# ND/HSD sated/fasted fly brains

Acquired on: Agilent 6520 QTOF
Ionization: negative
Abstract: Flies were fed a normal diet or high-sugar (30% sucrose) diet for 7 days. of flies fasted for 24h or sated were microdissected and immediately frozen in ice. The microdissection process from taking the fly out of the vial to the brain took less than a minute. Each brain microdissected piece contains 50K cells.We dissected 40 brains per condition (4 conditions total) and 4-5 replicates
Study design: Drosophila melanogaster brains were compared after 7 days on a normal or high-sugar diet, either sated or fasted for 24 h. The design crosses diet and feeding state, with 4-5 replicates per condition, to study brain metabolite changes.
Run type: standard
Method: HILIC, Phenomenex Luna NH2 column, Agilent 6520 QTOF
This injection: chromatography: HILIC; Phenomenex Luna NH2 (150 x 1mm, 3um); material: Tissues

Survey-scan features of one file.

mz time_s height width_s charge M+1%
638.144 1185 1.1e3 8 - -
520.020 1185 8.3e2 8 - -
370.873 1185 7.0e2 9 - -
605.987 1185 6.8e2 9 - -
138.936 1185 6.5e2 14 - -
984.007 1185 5.7e2 11 - -
337.901 1185 5.4e2 7 - -
428.006 1185 5.3e2 9 - -
595.006 1186 9.2e2 11 - -
639.950 1187 1.3e3 12 - -
200.987 1187 7.2e2 5 - -
956.975 1188 1.2e3 32 - -
350.858 1188 9.3e2 33 - -
808.003 1188 6.1e2 7 - -
512.084 1190 1.4e3 10 - -
150.934 1191 1.3e3 10 - -
77.121 1193 5.9e2 24 - -
376.941 1194 7.9e2 18 - -
152.933 1194 7.7e2 8 - -
285.044 1194 5.4e2 13 - -
807.992 1195 6.6e2 98 - -
122.134 1196 8.5e2 22 - -
143.013 1196 8.3e2 18 - -
390.865 1196 6.0e2 15 - -
133.009 1196 5.5e2 11 - -
416.267 1196 5.2e2 13 - -
312.890 1197 8.9e2 15 - -
229.014 1197 7.5e2 20 - -
194.936 1197 7.2e2 10 - -
193.055 1197 6.5e2 16 - -
353.027 1198 1.2e3 15 - -
166.140 1198 8.0e2 24 - -
177.040 1198 6.5e2 17 - -
174.060 1198 5.8e2 15 - -
291.088 1200 6.0e2 13 - -
141.016 1200 5.1e2 27 - -
1086.024 1201 6.7e2 19 - -
558.068 1202 6.6e2 15 - -
285.049 1205 6.2e2 9 - -
285.098 1207 5.8e2 11 - -
